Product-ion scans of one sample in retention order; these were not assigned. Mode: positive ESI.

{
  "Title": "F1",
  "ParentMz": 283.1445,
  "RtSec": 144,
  "moz": [281.138, 223.092, 209.080, 249.144, 266.168, 101.055, 149.132, 219.048, 255.066, 175.143, 201.136, 163.087, 165.088, 205.194, 264.167, 281.099, 130.069, 137.062, 196.094, 219.101, 112.113, 263.085],
  "i": [100, 20, 19, 15, 14, 13, 12, 12, 11, 11, 11, 11, 11, 11, 11, 11, 10, 10, 10, 10, 10, 10]
}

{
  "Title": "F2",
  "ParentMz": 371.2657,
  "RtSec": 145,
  "moz": [133.086, 177.112, 327.199, 239.147, 369.133, 309.191, 105.033, 152.028, 207.141, 221.140, 113.030, 257.074, 122.982, 149.061, 181.039, 191.149, 250.105, 105.065, 131.068, 189.137, 199.074, 244.087],
  "i": [100, 46, 18, 18, 15, 11, 10, 10, 10, 10, 9, 9, 9, 9, 9, 9, 9, 9, 9, 9, 9, 9]
}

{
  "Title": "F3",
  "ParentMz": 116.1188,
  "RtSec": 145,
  "moz": [114.091],
  "i": [100]
}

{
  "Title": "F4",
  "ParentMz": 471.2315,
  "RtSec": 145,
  "moz": [283.149, 243.085, 177.056, 341.090, 415.067, 244.086, 337.098, 398.174, 415.221, 435.903, 436.264, 159.077, 371.109, 203.052, 213.069, 235.100, 317.077, 393.218, 161.064, 215.141, 243.124, 245.087],
  "i": [100, 66, 59, 59, 51, 46, 44, 44, 44, 44, 44, 43, 43, 41, 41, 41, 41, 41, 39, 39, 39, 39]
}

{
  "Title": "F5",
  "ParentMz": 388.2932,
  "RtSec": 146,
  "moz": [371.227, 133.086, 177.112, 372.228, 221.135, 276.157, 327.205, 357.141, 129.102, 328.205, 335.157, 283.174, 215.131, 345.152, 373.229, 147.080, 121.063, 169.113, 301.074, 313.112, 386.225, 134.090],
  "i": [100, 43, 31, 24, 10, 9, 9, 8, 7, 7, 7, 6, 6, 6, 6, 6, 5, 5, 5, 5, 5, 5]
}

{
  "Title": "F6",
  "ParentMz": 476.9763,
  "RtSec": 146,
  "moz": [143.118, 171.111, 129.101, 134.044, 186.122, 419.211, 215.140, 226.120, 297.157, 344.193, 475.253, 228.134, 415.243, 198.122, 245.076, 172.117, 283.137, 414.236, 244.124, 372.187, 129.070, 130.105],
  "i": [100, 55, 46, 44, 33, 33, 24, 18, 18, 18, 18, 17, 16, 16, 16, 15, 15, 15, 15, 14, 14, 13]
}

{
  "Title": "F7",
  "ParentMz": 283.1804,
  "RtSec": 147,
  "moz": [265.143, 281.131, 251.084, 128.061, 149.063, 227.077, 247.131, 257.045, 263.244, 140.009, 281.231, 141.064, 120.894, 120.951, 184.139, 260.082, 266.122, 159.080, 189.096, 193.085, 193.147, 232.110],
  "i": [100, 82, 48, 38, 38, 37, 32, 32, 30, 22, 22, 21, 21, 21, 21, 21, 21, 20, 20, 20, 20, 20]
}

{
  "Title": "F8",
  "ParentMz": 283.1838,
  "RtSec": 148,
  "moz": [281.136, 251.086, 265.142, 227.075, 242.082, 268.077, 225.115, 229.129, 196.138, 236.082, 145.067, 217.122, 181.090, 247.136, 260.090, 266.142, 263.125, 129.070, 203.069, 221.071, 177.007, 147.114],
  "i": [100, 47, 30, 19, 17, 13, 13, 10, 8, 8, 8, 8, 8, 8, 8, 7, 7, 6, 6, 6, 6, 5]
}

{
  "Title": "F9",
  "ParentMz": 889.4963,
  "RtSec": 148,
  "moz": [265.144, 445.208, 266.147, 247.135, 446.211, 159.117, 217.119, 199.112, 110.086, 317.138, 183.102, 413.085, 881.340, 273.066, 214.097, 251.015, 283.151, 369.181, 808.059, 878.963, 189.087, 657.096],
  "i": [100, 30, 27, 20, 19, 15, 14, 13, 11, 11, 10, 10, 10, 10, 9, 9, 9, 9, 9, 9, 9, 9]
}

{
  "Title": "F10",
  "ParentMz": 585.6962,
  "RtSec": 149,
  "moz": [458.234, 186.124, 480.225, 337.101, 199.073, 365.128, 221.076, 253.095, 226.119, 110.072, 365.188, 144.065, 203.062, 286.189, 385.254, 481.738, 522.305, 482.231, 476.255, 241.107, 283.152, 323.148],
  "i": [100, 82, 79, 67, 66, 66, 65, 56, 52, 49, 46, 44, 44, 42, 42, 42, 40, 39, 38, 37, 37, 37]
}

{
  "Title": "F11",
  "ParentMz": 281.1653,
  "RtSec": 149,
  "moz": [279.127, 265.143, 139.072, 209.114, 260.179, 151.110, 181.947, 140.996, 166.060, 247.133, 99.044, 105.033, 165.078, 221.157, 279.174, 148.967, 162.098, 222.083, 179.110, 279.054, 91.052, 149.130],
  "i": [100, 95, 90, 79, 79, 71, 71, 68, 68, 66, 63, 63, 63, 63, 63, 61, 61, 61, 58, 58, 55, 55]
}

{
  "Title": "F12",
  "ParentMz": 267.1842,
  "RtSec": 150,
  "moz": [265.141, 193.139, 183.102, 265.100, 209.120, 161.093, 97.064, 249.106, 174.986, 235.912, 249.147, 143.088, 233.037, 120.085, 150.064, 187.096, 139.006, 189.024, 202.132, 95.086, 173.061, 169.012],
  "i": [100, 32, 27, 26, 25, 22, 22, 22, 20, 20, 20, 19, 19, 18, 18, 18, 18, 17, 17, 16, 16, 16]
}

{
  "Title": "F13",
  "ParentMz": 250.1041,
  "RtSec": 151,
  "moz": [98.975, 193.059, 107.047, 215.131, 110.011, 151.112, 97.993, 110.107, 225.059, 121.039, 185.044, 187.067, 231.030, 110.975, 143.000, 219.012, 221.047, 227.142, 97.031, 139.060, 191.105, 203.041],
  "i": [100, 77, 48, 48, 37, 33, 32, 32, 32, 31, 31, 31, 31, 30, 30, 30, 30, 30, 27, 27, 27, 27]
}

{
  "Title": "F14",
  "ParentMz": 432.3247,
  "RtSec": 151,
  "moz": [415.254, 133.086, 177.112, 416.259, 371.226, 221.138, 327.201, 265.164, 178.116, 283.171],
  "i": [100, 35, 22, 18, 8, 7, 5, 5, 3, 3]
}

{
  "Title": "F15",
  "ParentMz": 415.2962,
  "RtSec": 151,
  "moz": [133.085, 177.113, 221.137, 134.090, 265.168, 353.125, 371.226, 131.069, 178.117, 172.130, 245.044, 283.171, 302.096, 287.035, 357.134, 187.045, 252.078, 327.197, 107.082, 184.077, 242.124, 266.171],
  "i": [100, 77, 32, 22, 14, 14, 14, 14, 14, 13, 10, 10, 9, 9, 9, 9, 9, 9, 8, 8, 8, 8]
}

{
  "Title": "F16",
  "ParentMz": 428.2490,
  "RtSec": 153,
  "moz": [184.074, 104.107, 124.999, 225.111, 410.194, 415.258, 144.125, 211.117, 147.042, 128.065, 105.108, 133.079, 97.099, 290.115, 312.137, 327.189, 219.154, 245.193, 277.022, 282.145, 296.178, 399.174],
  "i": [100, 47, 40, 23, 21, 21, 20, 20, 18, 18, 17, 16, 16, 16, 16, 16, 15, 15, 15, 15, 15, 15]
}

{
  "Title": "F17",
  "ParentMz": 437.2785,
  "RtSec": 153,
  "moz": [173.127, 204.127, 169.067, 249.138, 305.110, 136.068, 159.120, 194.132, 196.084, 329.164, 394.907, 108.051, 183.061, 251.084, 291.156, 345.116, 115.039, 223.980, 225.101, 266.077, 315.077, 321.116],
  "i": [100, 95, 69, 67, 67, 62, 60, 60, 60, 60, 60, 57, 57, 57, 57, 57, 55, 55, 55, 55, 55, 55]
}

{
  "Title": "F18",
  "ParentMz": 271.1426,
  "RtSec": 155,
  "moz": [247.026, 231.053, 265.036, 202.107, 139.057, 217.122, 177.099, 249.067, 235.094, 143.110, 153.069, 141.164, 181.067, 207.136, 195.083, 197.060, 138.058, 141.017, 154.089, 181.100, 126.052, 201.943],
  "i": [100, 97, 90, 64, 62, 57, 52, 51, 49, 48, 44, 43, 43, 43, 41, 41, 39, 39, 39, 39, 38, 38]
}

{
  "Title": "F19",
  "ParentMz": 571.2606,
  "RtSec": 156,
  "moz": [181.050, 319.118, 182.056, 343.101, 241.074, 253.102, 153.053, 199.058, 249.113, 309.134, 337.118, 281.139, 325.092, 140.044, 365.127, 130.959, 76.997, 178.063, 295.122, 209.060, 301.103, 526.176],
  "i": [100, 20, 19, 17, 14, 9, 8, 8, 8, 8, 7, 7, 7, 7, 7, 6, 6, 6, 6, 6, 6, 6]
}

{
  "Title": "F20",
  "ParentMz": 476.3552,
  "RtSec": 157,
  "moz": [459.280, 133.086, 460.283, 177.112, 221.138, 461.289, 309.193, 415.253, 265.158, 283.171, 239.148, 372.235, 222.139, 241.107, 245.078, 223.151, 353.213, 178.116],
  "i": [100, 24, 18, 16, 15, 10, 9, 9, 8, 6, 5, 4, 4, 4, 4, 4, 4, 3]
}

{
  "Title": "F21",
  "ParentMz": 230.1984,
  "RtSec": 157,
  "moz": [184.170, 149.058, 185.172, 99.082, 166.153, 111.081, 183.815, 211.131, 184.120, 211.089, 110.095, 125.024, 135.110, 175.146, 189.049, 215.018, 112.988, 142.070, 147.015, 197.004, 228.164, 105.033],
  "i": [100, 11, 10, 7, 7, 7, 7, 7, 6, 6, 6, 6, 6, 6, 6, 6, 6, 6, 6, 6, 6, 6]
}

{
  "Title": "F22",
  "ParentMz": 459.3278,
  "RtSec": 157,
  "moz": [133.086, 177.110, 221.139, 289.105, 371.222, 117.088, 415.256, 225.109, 298.849, 226.131, 265.168, 331.198, 181.041, 266.177, 281.074, 290.085, 367.712, 369.113, 457.191, 283.126, 295.109, 358.047],
  "i": [100, 58, 20, 18, 14, 12, 11, 10, 10, 9, 9, 8, 7, 7, 7, 7, 7, 7, 7, 7, 7, 7]
}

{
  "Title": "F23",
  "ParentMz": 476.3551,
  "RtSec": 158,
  "moz": [459.280, 133.085, 460.283, 177.112, 221.138, 265.156, 267.149, 239.148, 415.259, 137.056, 397.248, 277.111, 353.233, 372.214, 309.109, 461.296, 222.140, 178.106, 371.237, 430.086, 112.992, 127.041],
  "i": [100, 38, 24, 23, 14, 10, 10, 8, 6, 5, 5, 5, 5, 5, 5, 5, 4, 3, 3, 3, 3, 3]
}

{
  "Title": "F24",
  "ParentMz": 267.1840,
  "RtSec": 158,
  "moz": [249.112, 250.115, 115.054, 128.062, 265.140, 187.076, 231.100, 159.081, 219.100, 171.043, 129.069, 141.069, 204.076, 116.062, 221.116, 157.065, 117.069, 145.064, 189.090, 144.056, 207.101, 131.085],
  "i": [100, 12, 10, 8, 8, 7, 6, 6, 6, 5, 5, 5, 5, 4, 4, 4, 4, 4, 4, 4, 3, 3]
}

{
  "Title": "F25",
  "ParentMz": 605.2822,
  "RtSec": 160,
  "moz": [365.136, 602.211, 249.107, 181.046, 602.711, 603.223, 572.993, 415.172, 163.079, 323.138, 187.108, 219.068, 405.191, 528.157, 549.771, 406.200, 131.002, 139.043, 167.066, 193.086, 217.075, 217.142],
  "i": [100, 70, 45, 43, 42, 39, 38, 35, 32, 32, 31, 31, 31, 31, 31, 30, 29, 29, 29, 29, 29, 29]
}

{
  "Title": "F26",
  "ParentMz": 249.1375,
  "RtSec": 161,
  "moz": [115.055, 187.074, 131.084, 145.063, 188.085, 105.071, 116.061, 232.111, 161.062, 169.015, 231.115, 159.079, 207.095, 221.117, 185.066, 230.224, 149.095, 170.079, 124.045, 139.064, 197.018, 215.180],
  "i": [100, 83, 78, 75, 75, 73, 73, 73, 72, 60, 58, 57, 55, 52, 48, 47, 45, 45, 42, 42, 42, 40]
}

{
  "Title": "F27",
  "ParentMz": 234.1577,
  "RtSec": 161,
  "moz": [217.107, 173.080, 155.069, 218.109, 111.044, 199.099, 219.108, 174.084, 129.054],
  "i": [100, 29, 15, 12, 7, 5, 5, 5, 4]
}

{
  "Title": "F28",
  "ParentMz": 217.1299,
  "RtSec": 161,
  "moz": [173.081, 155.070, 111.044, 199.096, 174.083, 156.074, 129.055, 189.091, 200.101, 201.089],
  "i": [100, 73, 28, 16, 12, 7, 5, 4, 3, 3]
}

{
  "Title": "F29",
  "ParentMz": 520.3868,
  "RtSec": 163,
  "moz": [503.306, 133.085, 504.309, 177.112, 219.098, 221.136, 265.164, 337.108, 505.313, 459.277, 309.186, 175.097, 415.265, 327.200, 283.174, 131.069, 178.115, 181.045, 120.080, 397.240, 151.042, 309.123],
  "i": [100, 26, 25, 21, 10, 9, 8, 8, 6, 6, 6, 5, 5, 4, 4, 4, 4, 4, 4, 4, 3, 3]
}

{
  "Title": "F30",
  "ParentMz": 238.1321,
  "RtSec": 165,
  "moz": [120.081, 192.101, 103.054, 166.083, 193.102, 163.074, 174.127, 121.082, 207.072, 175.083, 189.091, 91.055, 160.072, 220.100, 171.024, 223.136, 165.091, 105.035, 118.041, 135.042, 135.079, 155.085],
  "i": [100, 43, 32, 22, 11, 10, 8, 8, 7, 7, 7, 6, 6, 6, 6, 6, 6, 6, 6, 6, 6, 6]
}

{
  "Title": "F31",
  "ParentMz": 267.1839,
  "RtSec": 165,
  "moz": [265.142, 265.106, 207.067, 111.046, 249.149, 208.069, 249.113, 121.066, 173.094, 193.082, 175.037, 119.086, 130.925, 222.027, 207.136, 93.055, 115.051, 95.045, 97.097, 109.066, 191.105, 215.114],
  "i": [100, 62, 30, 20, 20, 19, 17, 13, 13, 12, 12, 11, 9, 9, 9, 8, 8, 8, 8, 8, 8, 8]
}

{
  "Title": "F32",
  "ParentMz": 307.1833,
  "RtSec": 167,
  "moz": [305.136, 277.063, 181.048, 190.125, 202.104, 105.031, 179.110, 181.124, 137.100, 110.035, 137.057, 286.072, 276.784, 126.100, 197.011, 272.022, 279.051, 95.012, 123.077, 262.995, 267.031, 278.049],
  "i": [100, 89, 78, 78, 78, 73, 67, 64, 62, 60, 60, 56, 51, 49, 49, 49, 49, 47, 47, 47, 47, 47]
}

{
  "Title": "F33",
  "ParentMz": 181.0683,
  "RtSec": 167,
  "moz": [153.055, 171.065, 108.020, 165.092, 123.007, 151.078, 137.023, 95.012, 125.059, 142.033, 107.048, 121.098, 157.075, 122.097, 159.067, 163.076, 137.098, 138.030, 161.062, 178.995, 123.026, 153.130],
  "i": [100, 64, 37, 34, 29, 29, 28, 22, 20, 20, 17, 17, 17, 15, 15, 15, 15, 15, 15, 15, 14, 14]
}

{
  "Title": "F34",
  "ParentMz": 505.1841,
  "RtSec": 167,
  "moz": [181.051, 265.146, 502.122, 237.008, 265.105, 151.040, 182.003, 324.122, 339.106, 189.060, 237.107, 291.035, 451.489, 166.055, 183.050, 247.099, 355.100, 396.121, 500.146, 112.992, 175.070, 205.051],
  "i": [100, 58, 58, 55, 48, 46, 45, 37, 37, 36, 36, 36, 36, 34, 34, 34, 34, 34, 34, 33, 33, 33]
}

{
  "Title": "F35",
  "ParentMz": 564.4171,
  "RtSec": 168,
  "moz": [547.332, 548.335, 177.111, 133.086, 337.105, 549.340, 307.151, 353.214, 309.190, 365.132, 265.162, 251.125, 459.280, 181.049, 221.138, 371.228, 366.131, 134.087, 175.094, 460.280, 529.324, 338.104],
  "i": [100, 39, 23, 23, 21, 16, 14, 14, 11, 10, 9, 9, 8, 7, 7, 6, 6, 6, 5, 5, 5, 5]
}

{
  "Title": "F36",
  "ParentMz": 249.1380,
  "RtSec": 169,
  "moz": [115.055, 189.094, 141.070, 159.081, 128.060, 187.077, 231.102, 199.073, 173.059, 219.104, 116.061, 233.082, 144.056, 129.069, 145.064, 188.074, 161.100, 202.052, 198.068, 247.100, 127.057, 131.083],
  "i": [100, 98, 97, 81, 80, 74, 71, 61, 52, 52, 51, 51, 46, 44, 43, 42, 41, 35, 34, 32, 30, 30]
}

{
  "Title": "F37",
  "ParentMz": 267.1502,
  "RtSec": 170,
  "moz": [249.111, 250.115, 115.055, 265.141, 141.071, 128.063, 219.099, 116.059, 187.075, 137.053, 221.116, 102.047, 157.062, 251.115, 131.084, 144.059, 237.122, 145.062, 204.080, 231.105, 205.079, 189.053],
  "i": [100, 26, 21, 20, 10, 10, 10, 8, 7, 6, 6, 6, 6, 6, 6, 6, 6, 5, 5, 5, 5, 5]
}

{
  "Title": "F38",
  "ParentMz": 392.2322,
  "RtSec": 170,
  "moz": [260.149, 189.064, 261.154, 160.057, 188.053, 172.059, 167.071, 361.163, 137.061, 173.065, 242.137, 239.075, 293.089, 161.068, 269.180, 325.179, 102.049, 109.102, 152.062, 186.079, 237.147, 301.118],
  "i": [100, 19, 19, 17, 16, 15, 12, 10, 10, 10, 9, 9, 8, 8, 8, 8, 7, 7, 7, 7, 7, 7]
}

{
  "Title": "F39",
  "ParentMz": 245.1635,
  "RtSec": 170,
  "moz": [171.101, 125.095, 189.113, 227.128, 109.100, 153.092, 211.137, 97.101, 172.101, 183.107, 123.079, 209.108, 169.131, 199.084, 131.087, 132.076, 182.135, 93.073, 99.041, 185.079, 156.995, 193.120],
  "i": [100, 84, 70, 46, 29, 29, 23, 22, 22, 15, 15, 14, 14, 14, 13, 13, 13, 12, 12, 12, 12, 12]
}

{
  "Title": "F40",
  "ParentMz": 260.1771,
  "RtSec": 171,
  "moz": [188.055, 160.063, 173.069, 186.071, 245.140, 125.094, 145.049, 227.166, 172.062, 209.156, 227.127, 135.121, 198.940, 207.106, 241.033, 239.136, 178.037, 185.083, 223.130, 171.102, 225.110, 109.100],
  "i": [100, 92, 80, 75, 66, 61, 59, 59, 58, 58, 56, 39, 39, 39, 39, 38, 37, 37, 37, 35, 34, 32]
}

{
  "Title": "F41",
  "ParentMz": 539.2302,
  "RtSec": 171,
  "moz": [181.049, 337.105, 343.102, 151.041, 338.110, 182.055, 267.154, 344.103, 153.056, 251.157, 297.160, 537.171, 197.082, 359.075, 179.075, 223.095, 326.116, 415.237, 198.085, 458.040, 149.059, 357.134],
  "i": [100, 29, 14, 14, 10, 10, 10, 8, 8, 8, 8, 8, 7, 7, 7, 7, 7, 6, 6, 6, 6, 6]
}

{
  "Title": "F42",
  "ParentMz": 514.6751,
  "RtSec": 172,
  "moz": [267.156, 268.162, 171.111, 143.117, 186.124, 129.100, 271.094, 181.047, 285.157, 414.233, 497.183, 508.621, 509.298, 151.038, 351.141, 269.162, 343.104, 512.250, 299.097, 228.135, 123.046, 284.128],
  "i": [100, 55, 22, 22, 20, 20, 16, 12, 11, 11, 11, 11, 11, 10, 10, 10, 10, 10, 9, 9, 8, 7]
}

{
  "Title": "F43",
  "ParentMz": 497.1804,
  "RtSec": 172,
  "moz": [181.049, 337.102, 343.102, 153.052, 325.093, 204.131, 182.053, 335.157, 167.068, 199.059, 267.154, 183.102, 95.055, 138.032, 209.154, 387.202, 272.102, 329.109, 99.045, 327.086, 338.104, 128.112],
  "i": [100, 64, 20, 19, 19, 17, 15, 15, 14, 14, 14, 13, 13, 13, 12, 12, 12, 12, 11, 11, 11, 11]
}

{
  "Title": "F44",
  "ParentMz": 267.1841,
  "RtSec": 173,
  "moz": [182.107, 265.144, 184.104, 250.119, 154.076, 217.051, 163.140, 151.078, 186.089, 93.067, 185.103, 183.037, 207.141, 151.996, 205.097, 237.072, 156.067, 198.141, 200.111, 225.062, 189.093, 195.075],
  "i": [100, 66, 48, 43, 34, 32, 31, 30, 30, 29, 29, 27, 27, 26, 26, 26, 25, 25, 25, 25, 24, 24]
}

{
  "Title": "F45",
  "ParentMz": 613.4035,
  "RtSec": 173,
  "moz": [533.701, 517.705, 143.072, 435.166, 461.199, 611.393, 97.064, 211.028, 238.033, 244.136, 287.143, 294.975, 364.171, 403.488, 518.099, 543.307, 574.790, 116.992, 282.165, 366.196, 453.164, 541.218],
  "i": [100, 97, 90, 90, 87, 87, 83, 83, 83, 83, 83, 83, 83, 83, 83, 83, 83, 80, 80, 80, 80, 80]
}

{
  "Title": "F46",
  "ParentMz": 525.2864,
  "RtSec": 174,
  "moz": [365.135, 137.059, 327.159, 295.135, 345.169, 267.150, 181.050, 163.072, 131.051, 328.162, 219.099, 122.033, 189.100, 203.103, 296.137, 185.113, 343.103, 394.197, 109.100, 138.061, 188.085, 199.067],
  "i": [100, 96, 68, 40, 38, 35, 31, 20, 19, 19, 18, 17, 17, 15, 15, 14, 13, 12, 11, 11, 11, 11]
}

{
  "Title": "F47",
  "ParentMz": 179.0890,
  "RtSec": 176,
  "moz": [163.133, 147.044, 107.070, 161.059, 133.064, 146.035, 119.050, 107.048, 118.040, 154.071, 105.072, 123.044, 162.062, 148.048, 116.961, 133.102, 135.042, 115.055, 157.057, 108.070, 169.059, 89.060],
  "i": [100, 80, 72, 68, 39, 29, 29, 25, 21, 21, 18, 17, 16, 16, 15, 15, 14, 12, 12, 11, 11, 10]
}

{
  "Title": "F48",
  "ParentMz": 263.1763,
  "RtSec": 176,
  "moz": [227.127, 245.138, 171.101, 125.096, 209.152, 189.111, 246.142, 227.167, 228.132, 107.086, 153.090, 182.106, 261.121, 228.166, 190.114, 143.107, 154.094, 229.129, 105.071, 145.023, 172.105, 126.100],
  "i": [100, 83, 50, 41, 30, 29, 24, 23, 19, 11, 11, 9, 9, 9, 8, 7, 7, 6, 6, 6, 6, 5]
}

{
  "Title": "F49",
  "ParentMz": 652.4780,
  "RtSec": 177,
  "moz": [337.104, 635.382, 636.391, 599.964, 338.106, 177.111, 133.085, 637.392, 387.104, 309.191, 309.166, 337.163, 591.353, 285.134, 365.137, 181.045, 265.161, 339.187, 393.192, 283.081, 446.279, 299.176],
  "i": [100, 40, 17, 16, 15, 14, 13, 12, 11, 10, 9, 8, 8, 7, 7, 7, 7, 7, 7, 7, 7, 6]
}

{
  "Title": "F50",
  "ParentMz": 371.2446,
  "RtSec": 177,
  "moz": [191.143, 133.101, 209.153, 369.225, 137.096, 173.133, 135.080, 149.130, 348.157, 134.107, 192.146, 121.098, 369.159, 175.149, 185.113, 206.086, 107.086, 138.102, 163.146, 197.115, 122.073, 351.214],
  "i": [100, 94, 40, 30, 30, 17, 17, 13, 12, 11, 10, 7, 7, 7, 7, 7, 6, 6, 6, 6, 6, 6]
}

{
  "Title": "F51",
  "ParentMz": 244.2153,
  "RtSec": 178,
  "moz": [198.185, 201.049, 207.137, 199.190, 183.042, 208.142, 210.051, 149.098, 180.183, 137.095, 155.063, 189.089, 107.089, 174.033, 160.039, 225.144, 192.043, 125.095, 134.071, 189.166, 110.099, 121.102],
  "i": [100, 19, 16, 12, 12, 11, 11, 11, 8, 8, 8, 8, 7, 7, 6, 6, 6, 6, 6, 6, 5, 5]
}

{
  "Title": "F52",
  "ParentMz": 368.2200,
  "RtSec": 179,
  "moz": [236.139, 366.135, 218.125, 255.098, 148.049, 237.142, 219.131, 149.058, 337.091, 207.083, 351.209, 137.054, 192.095, 267.125, 134.032, 265.108, 136.050, 190.130, 227.142, 177.019, 186.013, 205.062],
  "i": [100, 53, 36, 21, 20, 20, 19, 14, 14, 13, 13, 10, 10, 10, 9, 9, 9, 9, 9, 8, 8, 8]
}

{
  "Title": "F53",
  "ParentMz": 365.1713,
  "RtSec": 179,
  "moz": [236.138, 148.051, 346.091, 205.083, 136.048, 207.135, 185.112, 363.177, 119.095, 222.068, 275.047, 250.115, 262.148, 325.193, 238.045, 263.098, 269.052, 283.188, 131.046, 133.085, 139.048, 183.075],
  "i": [100, 47, 39, 34, 32, 32, 30, 30, 24, 24, 24, 23, 23, 23, 21, 21, 21, 21, 20, 20, 20, 20]
}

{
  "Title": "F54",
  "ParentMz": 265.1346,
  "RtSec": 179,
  "moz": [205.086, 173.060, 190.062, 217.087, 115.054, 206.087, 117.071, 145.065, 235.098, 209.118, 203.070, 174.063, 147.045, 218.088, 130.042, 102.046, 156.057, 128.061, 202.060, 127.054, 249.151, 191.067],
  "i": [100, 72, 49, 49, 22, 21, 16, 14, 14, 12, 12, 12, 11, 9, 8, 8, 8, 6, 6, 6, 5, 5]
}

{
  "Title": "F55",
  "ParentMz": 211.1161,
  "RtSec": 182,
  "moz": [149.059, 191.071, 135.084, 195.103, 209.083, 125.096, 123.079, 153.086, 131.078, 105.032, 173.108, 121.064, 209.118, 107.070, 109.069, 107.087, 109.029, 182.096, 166.066, 193.123, 121.100, 196.006],
  "i": [100, 74, 63, 52, 51, 47, 42, 42, 41, 36, 36, 35, 35, 33, 33, 32, 32, 32, 31, 31, 30, 30]
}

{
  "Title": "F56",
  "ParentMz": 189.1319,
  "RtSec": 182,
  "moz": [125.096, 171.101, 107.085, 97.101, 153.090, 126.098, 135.079, 143.107, 172.106, 154.095, 98.101],
  "i": [100, 45, 18, 15, 13, 11, 10, 8, 7, 5, 3]
}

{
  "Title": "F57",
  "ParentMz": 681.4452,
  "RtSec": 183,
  "moz": [365.136, 337.104, 204.135, 366.138, 307.150, 186.126, 129.102, 390.230, 143.118, 395.203, 228.134, 338.109, 519.270, 395.235, 303.197, 171.115, 309.167, 677.858, 285.152, 366.199, 499.302, 391.240],
  "i": [100, 60, 34, 33, 21, 18, 17, 17, 16, 15, 13, 13, 12, 12, 11, 11, 10, 9, 9, 9, 9, 8]
}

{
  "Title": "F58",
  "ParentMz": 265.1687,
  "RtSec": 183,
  "moz": [205.086, 209.117, 173.060, 190.059, 249.149, 115.053, 235.095, 217.086, 191.108, 231.142, 167.107, 229.146, 174.058, 128.060, 102.045, 207.138, 145.064, 185.116, 263.131, 143.050, 127.063, 154.042],
  "i": [100, 87, 61, 50, 50, 43, 42, 34, 30, 24, 24, 23, 22, 19, 19, 19, 18, 18, 18, 17, 16, 16]
}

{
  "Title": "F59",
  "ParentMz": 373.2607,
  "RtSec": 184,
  "moz": [211.169, 193.160, 135.117, 109.101, 175.146, 194.160, 179.074, 119.087, 205.051, 209.153, 371.151, 310.096, 356.202, 133.099, 110.107, 136.119, 123.079, 137.093, 212.173, 144.079, 151.110, 123.124],
  "i": [100, 39, 37, 27, 18, 14, 9, 8, 8, 8, 7, 7, 7, 7, 6, 6, 6, 6, 5, 5, 5, 5]
}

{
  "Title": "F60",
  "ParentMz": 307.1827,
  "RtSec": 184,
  "moz": [267.048, 305.140, 114.894, 173.082, 252.166, 181.124, 105.033, 166.063, 207.135, 247.168, 289.131, 100.078, 143.110, 235.152, 243.111, 260.146, 291.161, 121.104, 181.044, 200.060, 215.981, 289.141],
  "i": [100, 97, 88, 88, 85, 79, 76, 71, 71, 71, 71, 68, 68, 68, 68, 68, 68, 65, 65, 65, 65, 65]
}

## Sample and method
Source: Homo sapiens
Mass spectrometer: maXis
This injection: material: skin swab
Dataset: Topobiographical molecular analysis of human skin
